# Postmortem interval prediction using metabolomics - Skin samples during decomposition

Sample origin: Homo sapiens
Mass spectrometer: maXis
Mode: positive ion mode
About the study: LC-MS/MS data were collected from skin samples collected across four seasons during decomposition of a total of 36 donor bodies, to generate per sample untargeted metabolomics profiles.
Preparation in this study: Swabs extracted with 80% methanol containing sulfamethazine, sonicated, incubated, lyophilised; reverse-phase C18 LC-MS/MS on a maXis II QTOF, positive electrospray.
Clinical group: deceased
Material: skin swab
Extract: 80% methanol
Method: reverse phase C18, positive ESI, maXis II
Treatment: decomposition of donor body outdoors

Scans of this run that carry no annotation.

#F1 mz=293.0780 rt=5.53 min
mass/charge    abundance
293.0809       100
291.1959       5
277.2133       6
276.1806       5
275.2001       6
220.1299       7
203.1105       5
187.1094       6
177.1316       6
165.1342       5
159.1131       5
149.0583       14
144.0878       5
136.0877       5
129.0732       4
109.1050       5
105.0346       5
97.1039        6

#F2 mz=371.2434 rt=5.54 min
mass/charge    abundance
369.2615       63
353.2760       48
335.2532       41
334.2459       43
318.6557       41
315.1581       43
294.2173       41
283.2462       45
219.1009       39
171.1011       96
163.0617       100
153.9920       43
126.1009       69
125.0974       59
125.0723       52
109.0956       48
107.0765       51
95.0857        46

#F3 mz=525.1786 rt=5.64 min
mass/charge    abundance
523.3597       37
523.2991       31
522.2938       33
487.2948       35
433.2538       26
409.1330       75
409.1049       49
404.1757       30
403.1550       27
368.1570       22
360.2445       24
306.1124       44
305.0990       100
295.2127       26
279.2319       23
261.1126       40
253.1411       51
150.0658       45

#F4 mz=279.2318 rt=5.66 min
mass/charge    abundance
279.2357       100
263.1881       8
261.2123       15
261.1816       7
203.8801       8
198.1856       9
197.1603       10
196.1410       8
192.1434       9
179.1455       11
165.1322       10
149.0957       8
141.1321       10
139.1091       8
105.0732       7
97.1061        7
82.0748        8
76.9384        9

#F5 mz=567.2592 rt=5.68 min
mass/charge    abundance
565.3502       8
565.2994       5
564.3561       8
339.1185       10
338.1171       38
338.0185       4
337.2420       5
337.1031       100
337.0403       9
337.0240       9
335.2243       4
251.1263       4
247.1853       4
233.0869       5
181.0639       4
167.0849       4
163.0499       4
109.1024       4

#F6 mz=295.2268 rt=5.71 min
mass/charge    abundance
293.1663       85
278.2249       78
277.1895       62
271.0691       65
253.1447       93
247.2077       76
243.1760       62
231.1727       74
227.1375       54
225.1184       60
215.0216       59
181.1353       58
178.1150       65
165.1296       80
163.1141       100
153.1230       67
140.1052       59
123.1168       79

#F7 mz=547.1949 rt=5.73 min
mass/charge    abundance
547.1945       3
545.3431       8
545.1765       5
544.3021       2
493.3197       2
351.1129       3
338.1034       24
337.1058       100
337.0473       10
307.1440       2
234.0891       5
233.0786       13
231.0651       2
221.1080       2
149.0445       4
105.0307       2

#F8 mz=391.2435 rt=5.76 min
mass/charge    abundance
391.2449       100
389.1896       4
374.2695       4
334.1891       4
261.0858       4
259.1088       3
247.1378       4
233.0740       4
213.0774       5
197.0160       4
163.0839       4
155.0557       5
149.0666       7
149.0307       4
133.0569       3
119.0457       4
111.0746       4
98.1099        4

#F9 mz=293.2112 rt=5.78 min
mass/charge    abundance
291.2443       40
291.1837       40
275.2091       40
275.1125       45
249.2292       36
249.1946       36
229.1425       37
191.1155       37
181.0998       47
165.1389       51
165.0897       100
161.0436       43
140.0943       39
135.0662       53
123.0850       40
105.0380       35
99.0471        51
95.0510        69

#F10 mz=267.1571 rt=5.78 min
mass/charge    abundance
267.1573       100
251.2031       22
249.1986       14
249.1540       20
247.1974       12
232.1986       14
223.2105       12
211.1026       13
183.1136       15
179.1431       15
161.0874       17
155.0396       25
125.1321       22
123.0869       19
121.1046       14
107.0780       24
98.9848        17
97.0966        14

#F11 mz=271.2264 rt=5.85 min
mass/charge    abundance
261.1087       63
255.1160       94
253.2286       62
253.1621       63
252.1899       72
251.1909       83
235.2177       53
214.0646       53
211.1034       54
193.1909       58
190.1048       85
163.1098       64
149.0615       94
147.1154       50
137.1326       100
137.1006       72
135.1073       50
113.1001       87

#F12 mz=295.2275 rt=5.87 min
mass/charge    abundance
293.2093       100
279.2306       37
277.2284       54
277.1869       26
259.2012       28
257.2487       24
251.1952       26
215.0279       29
189.0983       24
179.1385       25
175.1359       30
157.0965       24
141.1270       25
139.0785       31
137.0612       34
133.0796       29
95.0489        25
93.0613        25

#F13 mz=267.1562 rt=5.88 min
mass/charge    abundance
267.1575       100
265.2485       10
265.2003       9
251.2033       8
232.2288       9
231.1969       9
205.1960       7
197.1479       11
193.0645       8
189.1606       11
183.1392       7
179.1477       10
177.1312       8
167.1463       7
141.0919       6
139.1402       8
125.1089       11
109.0909       9

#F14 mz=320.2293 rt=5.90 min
mass/charge    abundance
318.1716       18
316.2474       5
303.3312       6
302.2454       21
301.2083       100
301.1465       19
282.2651       16
280.1474       17
279.2252       16
278.2067       9
267.0492       14
220.1030       11
207.0745       17
195.1771       12
160.9928       14
121.0986       19
105.0697       5
102.0375       16

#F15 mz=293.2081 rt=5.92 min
mass/charge    abundance
293.2061       100
291.0851       10
277.2123       17
276.1979       14
275.2045       13
274.2232       11
259.1608       13
247.2191       11
239.1575       16
229.1723       11
203.0932       12
191.1418       11
183.0999       17
182.0380       10
182.0087       12
165.1156       13
135.0736       10
121.0626       14

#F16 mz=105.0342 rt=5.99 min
mass/charge    abundance
105.0668       6
105.0344       100
104.9930       11

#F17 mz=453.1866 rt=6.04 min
mass/charge    abundance
453.1880       100
451.2994       2
451.2642       3
351.1629       2
284.1686       2
282.2142       3
279.2390       3
230.0782       2
171.0610       2
163.1316       3
159.1167       2
158.9853       2
149.0269       3
141.1237       2
137.1193       2
111.0535       3
105.0294       3
97.1057        3

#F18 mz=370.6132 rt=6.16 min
mass/charge    abundance
368.1457       36
353.2928       6
322.2739       5
305.2343       5
270.1516       6
254.0285       6
253.0250       8
251.0096       5
235.0192       5
165.0841       6
164.0793       13
163.0737       77
163.0394       14
148.0643       5
125.1332       6
105.0338       100
99.0423        6
91.0577        5

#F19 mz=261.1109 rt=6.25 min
mass/charge    abundance
261.1113       100
257.0922       5
250.1089       5
245.2425       11
245.1986       3
244.1613       4
221.1932       3
219.1977       6
207.1790       5
205.1885       4
165.1646       2
163.1581       6
159.1213       3
109.9975       1

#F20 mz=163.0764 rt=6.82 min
mass/charge    abundance
163.0789       100
105.0325       78
93.0662        21

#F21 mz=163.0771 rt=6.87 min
mass/charge    abundance
163.0780       100
105.0324       10
91.0582        14

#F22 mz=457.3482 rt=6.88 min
mass/charge    abundance
457.3506       100
455.3468       20
439.3335       2
438.3537       2
437.3447       4
419.3343       2
327.1457       2
247.1584       2
235.2070       2
233.1537       4
229.1568       5
208.1646       1
207.1731       6
189.1627       3
175.1030       2
173.0862       2
165.0940       2
127.1149       1

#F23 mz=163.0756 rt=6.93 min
mass/charge    abundance
163.0776       100
106.0361       3
106.0083       3
105.0357       37

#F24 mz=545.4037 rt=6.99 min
mass/charge    abundance
545.3989       100
543.4270       1
543.3517       3
526.3690       1
485.3464       1
471.2706       1
401.3413       1
338.1017       2
337.1027       14
285.0588       1
267.1089       4
261.1063       3
234.0886       1
233.0768       5
227.1212       1
199.0959       1
193.0564       1
167.1079       1

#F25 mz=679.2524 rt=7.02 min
mass/charge    abundance
677.4810       100
366.1424       26
365.1356       89
338.1040       8
337.1057       45

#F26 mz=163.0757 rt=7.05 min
mass/charge    abundance
163.0797       100
131.8691       2
105.0318       38

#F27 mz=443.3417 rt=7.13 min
mass/charge    abundance
443.3460       100
441.3313       12
441.2929       7
428.3661       4
427.3125       5
426.2961       5
395.2862       4
287.1990       4
277.1702       4
271.2321       5
261.1125       5
247.2416       4
233.0810       17
211.1605       5
207.2085       4
191.0371       5
183.1143       7
179.0626       4

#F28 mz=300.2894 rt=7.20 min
mass/charge    abundance
284.9716       69
282.2931       45
281.2458       68
263.2547       53
261.0931       51
256.1547       62
253.2549       91
244.1977       45
233.0715       75
184.1746       55
150.1364       64
125.0515       77
115.0720       84
111.1201       64
105.0375       62
100.0716       71
97.1089        100
96.0909        66

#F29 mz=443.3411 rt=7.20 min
mass/charge    abundance
443.3369       100
441.3627       9
441.3261       10
427.3639       7
425.3366       12
389.1657       14
315.0903       16
259.0482       11
239.1852       18
235.0839       7
233.0744       19
201.1687       11
175.1453       12
173.0933       8
157.0929       11
141.0483       8
111.0649       7
105.0746       7

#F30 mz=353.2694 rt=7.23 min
mass/charge    abundance
353.2719       100
351.2092       62
351.1761       20
349.3014       29
333.2617       24
332.2895       20
331.2937       43
331.2375       24
313.2276       28
295.2652       29
291.3165       20
243.2230       24
233.1448       21
225.1970       20
219.2160       21
181.1048       26
143.0834       34
99.0770        38

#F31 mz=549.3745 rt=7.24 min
mass/charge    abundance
549.3727       100
547.4097       6
547.3687       6
547.2988       9
546.3813       12
421.2031       7
341.0850       4
338.1103       17
337.1005       37
337.0293       4
336.1458       5
267.1334       5
233.0852       5
215.0439       4
191.1235       4
177.1190       4
115.0761       5
95.0882        4

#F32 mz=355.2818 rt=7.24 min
mass/charge    abundance
353.2416       47
353.1849       35
339.2921       48
335.2899       25
335.2454       20
332.3035       24
332.2426       25
331.3098       100
313.2410       24
265.2568       69
251.0175       21
247.2352       51
211.1440       32
177.1668       29
159.1217       38
157.0935       27
121.1037       36
95.0862        28

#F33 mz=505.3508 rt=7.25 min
mass/charge    abundance
505.3527       100
503.3420       7
502.3710       8
483.3226       3
463.3363       2
425.3035       3
337.1639       2
319.2134       3
315.1847       3
265.1287       4
264.1129       2
255.1133       2
233.1841       2
193.1276       2
189.1351       3
177.0908       2
175.1130       3
101.0580       3

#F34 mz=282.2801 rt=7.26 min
mass/charge    abundance
265.2573       100
253.2341       28
248.2367       29
247.2323       36
245.2262       79
209.1904       35
185.1647       36
172.1277       29
169.2024       28
165.1326       35
163.1600       51
135.1165       72
133.0949       35
129.0871       32
128.1071       35
109.0876       44
95.0808        63
93.0684        45

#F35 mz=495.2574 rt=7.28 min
mass/charge    abundance
495.2530       100
493.3322       6
493.2344       2
492.2998       2
480.4184       2
479.4093       2
479.3744       4
441.2142       5
440.2494       2
440.1989       2
439.1998       5
439.0989       3
411.1876       2
385.1527       2
251.1788       2
239.1620       2
108.0867       2
102.0664       1

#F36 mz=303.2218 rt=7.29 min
mass/charge    abundance
301.2805       20
301.2530       19
301.1188       18
285.2563       25
275.1689       23
269.0663       13
259.1535       16
202.0031       6
201.1493       16
196.1747       16
176.0728       24
147.0854       21
146.0869       19
145.0863       100
107.0708       14
89.0204        21

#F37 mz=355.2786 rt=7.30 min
mass/charge    abundance
355.2809       100
353.2632       36
339.2863       19
339.2450       16
337.2811       14
331.3023       20
281.2529       11
266.1334       11
265.2423       33
251.1217       11
230.1386       12
230.1180       13
171.1746       12
169.1660       10
137.1293       10
135.1155       14
125.0967       12
95.0844        14

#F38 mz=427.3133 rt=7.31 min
mass/charge    abundance
427.3159       100
425.3294       19
412.3704       19
381.3197       40
363.3090       22
354.2443       17
340.3044       17
340.2690       26
275.2793       18
269.1570       18
243.1860       23
225.1614       22
195.1449       21
174.1123       22
167.1497       19
159.1075       19
157.1083       30
95.0851        29

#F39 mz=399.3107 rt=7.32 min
mass/charge    abundance
397.3344       93
397.2944       100
383.3060       53
353.3399       81
353.3215       55
281.2526       55
257.1739       81
253.2486       50
233.1451       48
221.2251       51
215.9762       48
203.0224       63
189.1387       61
177.1319       49
167.0048       63
166.0960       48
153.0960       51
141.1184       51

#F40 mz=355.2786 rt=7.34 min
mass/charge    abundance
355.2794       100
353.2812       6
349.3092       5
339.2519       5
337.2249       9
331.3032       9
331.2648       7
313.2963       8
301.3005       6
282.1463       6
281.2478       8
247.2093       6
243.2075       10
207.1916       7
165.1260       6
125.1256       11
118.0930       8
111.0837       7

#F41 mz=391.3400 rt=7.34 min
mass/charge    abundance
389.3376       16
389.2546       29
389.0665       23
374.2619       17
373.3511       22
347.3102       28
275.1749       16
261.1321       22
243.1595       32
241.2449       30
233.0331       25
221.1570       21
195.1303       100
185.1359       24
178.0945       17
177.1057       19
175.1191       16
112.1005       22

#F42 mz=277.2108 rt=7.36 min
mass/charge    abundance
275.2076       60
221.1979       98
213.1711       68
201.1747       62
192.0999       79
83.0877        100

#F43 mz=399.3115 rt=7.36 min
mass/charge    abundance
399.3121       100
397.3707       8
397.3018       20
385.3430       6
364.3363       6
362.3226       6
353.2811       6
341.2888       10
321.2767       5
299.2597       6
271.2148       6
224.1458       5
221.2280       5
177.1629       6
163.0817       6
123.0827       5
104.9897       9
95.0709        9

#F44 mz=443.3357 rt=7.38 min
mass/charge    abundance
443.3310       100
441.3571       25
441.3238       41
425.3380       9
423.3388       10
389.1740       14
385.2678       8
371.1866       7
285.2763       8
259.2459       9
233.0794       32
233.0099       7
231.0249       8
186.9868       7
170.1109       8
149.1199       9
139.1074       10
129.0756       11

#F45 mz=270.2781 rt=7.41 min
mass/charge    abundance
270.2800       100
251.2285       4
229.2170       5
211.1735       6
200.1713       3
163.1441       7
159.1199       7
157.0817       5
137.1271       4
135.1207       6
129.0740       5
102.0922       4
94.0698        4
85.1057        11

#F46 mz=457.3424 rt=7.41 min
mass/charge    abundance
455.3628       35
455.3238       16
441.3445       19
440.3387       18
437.3520       21
385.2097       64
330.1702       22
329.1602       59
301.1783       18
273.1001       42
255.0882       24
223.1808       13
217.0369       60
199.0289       100
159.1242       28
153.0194       16
149.0640       13
109.1045       16

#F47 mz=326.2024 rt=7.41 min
mass/charge    abundance
326.2039       100
324.2664       10
309.2831       8
309.2194       12
308.2616       9
307.3141       7
290.2987       12
289.2892       9
289.2624       13
267.2027       9
255.1956       11
251.1951       8
228.1698       7
223.1689       12
213.1805       11
212.2033       9
125.0964       12
123.1138       8

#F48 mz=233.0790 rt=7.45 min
mass/charge    abundance
233.0767       100
231.2367       2

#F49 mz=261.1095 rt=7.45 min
mass/charge    abundance
261.2544       1
261.2175       2
261.1097       100
261.0532       10
260.9986       2
260.1207       3

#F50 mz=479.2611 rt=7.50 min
mass/charge    abundance
479.2609       100
477.3460       7
461.3855       7
459.3575       8
458.3376       4
447.3815       4
432.3547       4
424.1959       5
423.1869       7
415.3407       5
367.1439       5
309.7264       4
289.1809       4
239.0975       5
218.1460       6
183.0605       4
125.0918       5
96.0468        4

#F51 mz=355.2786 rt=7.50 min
mass/charge    abundance
355.2808       100
353.3133       10
353.2514       10
337.3243       11
335.2753       10
332.3029       9
331.3014       24
327.1483       11
313.2795       19
299.2023       13
260.2459       16
253.1695       9
205.2033       13
168.1166       9
143.0847       14
126.1356       9
121.0695       14
111.0705       14

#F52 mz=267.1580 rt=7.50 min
mass/charge    abundance
267.1547       100
249.1473       8
240.1582       10
236.2113       9
190.1339       9
173.1008       10
155.0533       5
139.1476       11
125.0566       11
95.0886        11

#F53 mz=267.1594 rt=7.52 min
mass/charge    abundance
249.1680       51
249.0346       100
97.0675        32

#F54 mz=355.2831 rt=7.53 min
mass/charge    abundance
355.2791       100
353.3149       12
353.2544       13
340.2358       9
331.3083       9
321.3137       7
315.2296       5
313.2939       7
257.2357       8
245.2371       8
233.2224       13
181.1553       11
175.1102       7
157.1231       10
123.1094       6
97.1057        12
97.0511        11
90.0527        9

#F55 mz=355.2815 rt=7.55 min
mass/charge    abundance
355.2788       100
353.2667       15
353.0352       10
339.3252       18
339.2558       9
331.3087       37
331.2765       8
329.2962       8
313.2996       9
262.2159       8
229.1604       10
205.1931       12
181.1551       10
158.9920       8
155.1066       14
151.1496       12
149.1365       13
149.0973       8

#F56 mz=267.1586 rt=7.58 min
mass/charge    abundance
265.1504       40
250.1080       100
214.0918       79
187.0641       69

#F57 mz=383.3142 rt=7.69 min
mass/charge    abundance
383.3117       100
381.3306       5
381.2724       8
381.1945       4
367.3365       3
366.3573       3
363.3455       4
338.1415       5
325.2624       3
323.3339       5
250.0503       5
244.1156       4
242.1184       4
239.2342       7
219.0510       3
208.1246       4
199.1497       4
193.1947       4

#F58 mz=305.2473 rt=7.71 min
mass/charge    abundance
303.2056       38
247.2053       52
247.1311       68
191.0936       58
174.0788       71
145.0884       100

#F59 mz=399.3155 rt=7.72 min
mass/charge    abundance
397.3127       54
397.2652       24
382.3132       22
381.3046       36
365.2003       24
263.2725       30
257.2437       25
239.2587       28
239.2371       24
165.0901       23
163.0522       24
143.0685       100
125.0681       23
115.0759       45
111.0769       22
99.0748        31
97.0655        71
77.0400        27

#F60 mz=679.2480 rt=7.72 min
mass/charge    abundance
677.4707       7
677.4331       8
677.3518       8
676.4700       8
676.4243       4
675.5248       4
366.1427       35
365.1375       100
338.1044       12
338.0115       4
337.1057       39
330.2513       4
309.2719       8
295.0846       4
291.2296       5
279.0867       4
210.2023       4
133.0581       4

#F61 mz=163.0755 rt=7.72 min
mass/charge    abundance
163.0769       100
105.0338       17

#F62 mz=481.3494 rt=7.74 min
mass/charge    abundance
481.3500       100
479.4356       3
479.3457       7
479.3121       4
479.1663       3
464.3739       3
443.3140       3
442.3878       3
310.2729       4
263.1785       3
243.1733       2
228.1566       3
191.1842       3
189.1048       4
183.1232       3
173.1366       2
168.1425       3
122.0724       2

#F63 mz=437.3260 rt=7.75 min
mass/charge    abundance
437.3233       100
435.3303       11
435.2790       12
421.3643       9
421.2870       6
324.2671       11
312.2542       5
311.2749       15
283.2660       5
279.2439       6
279.2230       5
213.1719       6
187.1506       8
175.1386       5
173.1316       9
163.1517       6
95.0896        6
89.0472        5

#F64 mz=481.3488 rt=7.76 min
mass/charge    abundance
481.3520       100
479.3642       10
479.3298       7
465.3990       6
465.3636       4
462.3633       5
461.3550       5
445.3718       8
275.1475       5
250.2261       5
243.0768       4
234.1700       4
203.1698       5
180.9988       6
168.1397       4
140.0547       4
123.1194       4
95.0609        4

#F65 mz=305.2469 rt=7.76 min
mass/charge    abundance
305.2508       100
303.1944       26
301.6897       7
239.2818       7
225.9272       5
213.1666       17
146.0871       23
145.0823       26
145.0191       23

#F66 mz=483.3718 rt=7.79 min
mass/charge    abundance
483.3705       100
481.3473       80
481.2201       12
468.3868       9
465.3742       10
427.3663       9
379.2632       15
287.2589       10
277.2315       9
247.1917       9
241.2212       10
227.1326       12
189.1106       26
177.1168       9
109.0951       12
107.0890       14
95.0838        10
91.0587        9

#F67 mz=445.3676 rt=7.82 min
mass/charge    abundance
443.3359       100
443.2903       54
427.3356       19
425.3578       15
425.3185       18
411.3110       15
391.1795       15
389.1570       17
329.2647       15
287.2021       21
273.1767       17
269.1432       16
217.1931       15
201.1319       17
127.1102       15
95.0732        17
95.0501        18
93.0216        17

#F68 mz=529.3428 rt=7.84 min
mass/charge    abundance
527.3869       19
455.2802       27
413.2793       15
397.1781       15
382.2028       19
381.1941       64
339.2790       18
325.1313       100
283.1503       20
273.0951       16
270.0464       24
269.0652       77
251.0562       75
245.1366       16
227.1289       16
227.1077       15
223.0556       25
195.0671       16

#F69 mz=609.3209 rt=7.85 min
mass/charge    abundance
609.3275       100
607.4434       13
593.4598       14
553.2599       18
553.2173       9
430.3235       10
423.1215       17
411.3049       8
365.1354       10
339.2673       8
337.0939       8
335.2234       9
297.2465       12
209.1209       10
186.0991       8
159.0597       8
115.0708       8
95.0865        8

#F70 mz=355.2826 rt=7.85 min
mass/charge    abundance
353.3448       63
338.2776       51
338.0939       67
335.3304       95
331.2967       91
319.2940       50
279.1975       43
276.2053       82
275.2191       63
267.2399       70
251.2337       51
200.1736       76
150.0889       53
149.1322       79
141.1293       100
133.1002       58
98.1049        84
95.0169        70

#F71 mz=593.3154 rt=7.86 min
mass/charge    abundance
591.3422       63
537.2626       100
537.1586       39
519.1606       38
482.1775       31
481.2150       39
411.3593       30
391.2029       30
343.1325       31
335.1364       32
279.2241       47
275.1963       30
252.1790       43
179.1392       37
177.1171       48
147.1095       32
109.0959       34
101.0688       30

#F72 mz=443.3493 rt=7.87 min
mass/charge    abundance
443.3457       100
441.3404       30
441.2961       24
427.3322       13
425.2835       13
424.3001       12
389.1795       14
339.3140       15
275.2470       15
259.0271       15
234.0895       12
233.0714       28
217.1491       13
206.1297       19
171.1102       14
133.0923       12
101.0689       12
95.0892        16

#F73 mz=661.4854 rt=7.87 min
mass/charge    abundance
661.4755       100
659.4402       15
659.3650       8
658.4330       7
529.2252       8
458.3931       9
445.2618       13
291.2243       7
275.1261       8
233.1493       10
221.1394       8
195.1388       7
175.1401       10
152.0726       8
151.1116       7
122.0962       12
115.0793       7
99.0803        21

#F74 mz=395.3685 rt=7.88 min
mass/charge    abundance
393.3424       56
393.2768       96
375.3105       78
326.2903       61
271.1605       57
260.2568       48
255.1921       59
233.0801       71
213.1419       49
207.1092       46
201.1647       56
199.1464       100
195.2117       51
161.1305       86
159.1156       62
147.1209       71
145.0900       61
133.0945       58
